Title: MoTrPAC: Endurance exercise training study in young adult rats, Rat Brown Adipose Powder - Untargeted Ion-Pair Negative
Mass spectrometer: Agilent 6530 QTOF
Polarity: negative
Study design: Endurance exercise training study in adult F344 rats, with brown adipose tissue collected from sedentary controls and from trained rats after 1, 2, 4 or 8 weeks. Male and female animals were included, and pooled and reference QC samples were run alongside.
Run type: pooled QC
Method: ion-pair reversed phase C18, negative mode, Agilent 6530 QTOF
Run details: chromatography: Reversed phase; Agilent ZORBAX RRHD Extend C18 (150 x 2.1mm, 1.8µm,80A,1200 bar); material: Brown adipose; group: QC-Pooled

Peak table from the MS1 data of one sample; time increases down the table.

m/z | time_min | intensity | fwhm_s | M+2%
926.026 | 6.73 | 2.1e3 | 4 | -
724.996 | 6.75 | 1.0e4 | 5 | -
253.010 | 6.75 | 1.0e4 | 8 | -
366.019 | 6.75 | 9.9e3 | 5 | -
897.009 | 6.75 | 9.3e3 | 5 | -
570.955 | 6.75 | 9.0e3 | 6 | -
918.992 | 6.75 | 9.0e3 | 5 | -
925.008 | 6.75 | 8.1e3 | 5 | -
268.978 | 6.75 | 7.8e3 | 8 | -
746.978 | 6.75 | 7.8e3 | 6 | -
634.992 | 6.75 | 7.6e3 | 5 | -
286.948 | 6.75 | 7.4e3 | 6 | -
1112.988 | 6.75 | 6.6e3 | 5 | 27
797.046 | 6.75 | 6.2e3 | 4 | -
828.988 | 6.75 | 6.0e3 | 6 | -
574.965 | 6.75 | 5.9e3 | 6 | -
484.959 | 6.75 | 5.6e3 | 6 | -
656.974 | 6.75 | 5.5e3 | 7 | -
742.969 | 6.75 | 5.5e3 | 4 | -
991.041 | 6.75 | 5.3e3 | 4 | -
1075.039 | 6.75 | 5.0e3 | 5 | -
1069.019 | 6.75 | 4.6e3 | 4 | -
1016.969 | 6.75 | 4.4e3 | 5 | -
400.937 | 6.75 | 4.1e3 | 6 | -
592.937 | 6.75 | 4.0e3 | 6 | -
572.953 | 6.75 | 4.0e3 | 5 | -
936.966 | 6.75 | 3.6e3 | 5 | -
1185.035 | 6.75 | 3.5e3 | 5 | -
250.973 | 6.75 | 3.5e3 | 4 | -
732.025 | 6.75 | 3.5e3 | 5 | -
470.900 | 6.75 | 3.4e3 | 4 | -
1038.950 | 6.75 | 3.1e3 | 8 | -
822.973 | 6.75 | 3.0e3 | 4 | -
764.950 | 6.75 | 2.9e3 | 5 | -
844.956 | 6.75 | 2.9e3 | 6 | -
1108.978 | 6.75 | 2.8e3 | 4 | -
467.902 | 6.75 | 2.8e3 | 4 | -
468.903 | 6.75 | 2.7e3 | 4 | -
1119.003 | 6.75 | 2.7e3 | 6 | -
1001.000 | 6.75 | 2.3e3 | 4 | -
458.963 | 6.75 | 2.3e3 | 7 | -
396.037 | 6.75 | 2.2e3 | 6 | -
570.282 | 6.75 | 2.1e3 | 5 | -
985.024 | 6.75 | 2.0e3 | 6 | -
328.997 | 6.76 | 6.8e3 | 7 | -
940.975 | 6.76 | 4.9e3 | 7 | -
666.058 | 6.76 | 4.2e3 | 5 | -
1022.985 | 6.76 | 3.6e3 | 8 | -
420.924 | 6.76 | 3.6e3 | 6 | -
850.971 | 6.76 | 3.4e3 | 7 | -
178.884 | 6.76 | 3.1e3 | 7 | -
494.045 | 6.76 | 3.1e3 | 7 | -
1130.963 | 6.76 | 3.0e3 | 8 | -
1134.968 | 6.76 | 2.7e3 | 7 | -
787.152 | 6.76 | 2.4e3 | 8 | -
502.989 | 6.78 | 6.1e3 | 6 | -
679.009 | 6.78 | 3.4e3 | 6 | -
787.146 | 6.78 | 2.8e3 | 7 | -
137.987 | 6.78 | 2.6e3 | 5 | -
504.983 | 6.78 | 2.6e3 | 6 | -
678.955 | 6.78 | 2.1e3 | 5 | -
491.032 | 6.80 | 9.2e3 | 6 | -
373.024 | 6.80 | 7.5e3 | 8 | -
435.021 | 6.80 | 7.1e3 | 4 | -
395.005 | 6.80 | 5.8e3 | 10 | -
506.998 | 6.80 | 5.4e3 | 6 | -
352.957 | 6.80 | 3.8e3 | 9 | -
611.042 | 6.80 | 3.7e3 | 8 | -
437.018 | 6.80 | 3.6e3 | 6 | -
524.971 | 6.80 | 3.2e3 | 6 | -
513.015 | 6.80 | 2.2e3 | 9 | -
313.042 | 6.80 | 2.1e3 | 6 | -
457.003 | 6.81 | 6.3e3 | 7 | -
379.039 | 6.81 | 5.4e3 | 8 | -
313.004 | 6.81 | 3.5e3 | 10 | -
319.017 | 6.81 | 3.5e3 | 7 | -
499.054 | 6.81 | 3.1e3 | 7 | -
1024.041 | 6.81 | 2.8e3 | 6 | -
633.026 | 6.81 | 2.2e3 | 5 | -
439.030 | 6.83 | 7.7e3 | 6 | -
265.004 | 6.83 | 5.5e3 | 6 | -
565.059 | 6.83 | 5.4e3 | 5 | -
561.050 | 6.83 | 4.1e3 | 5 | -
583.031 | 6.83 | 3.8e3 | 5 | -
434.349 | 6.83 | 2.5e3 | 5 | -
398.255 | 6.83 | 2.1e3 | 4 | -
284.989 | 6.83 | 2.0e3 | 5 | -
543.078 | 6.85 | 9.0e3 | 6 | -
481.128 | 6.85 | 6.2e3 | 4 | -
311.073 | 6.85 | 5.9e3 | 6 | -
495.080 | 6.85 | 5.5e3 | 5 | -
437.102 | 6.85 | 4.7e3 | 4 | -
619.113 | 6.85 | 4.7e3 | 4 | -
391.035 | 6.85 | 4.5e3 | 5 | -
445.047 | 6.85 | 4.5e3 | 6 | -
557.113 | 6.85 | 4.2e3 | 5 | -
449.058 | 6.85 | 3.8e3 | 6 | -
513.089 | 6.85 | 3.7e3 | 5 | -
188.018 | 6.85 | 3.6e3 | 5 | -
549.091 | 6.85 | 2.8e3 | 7 | -
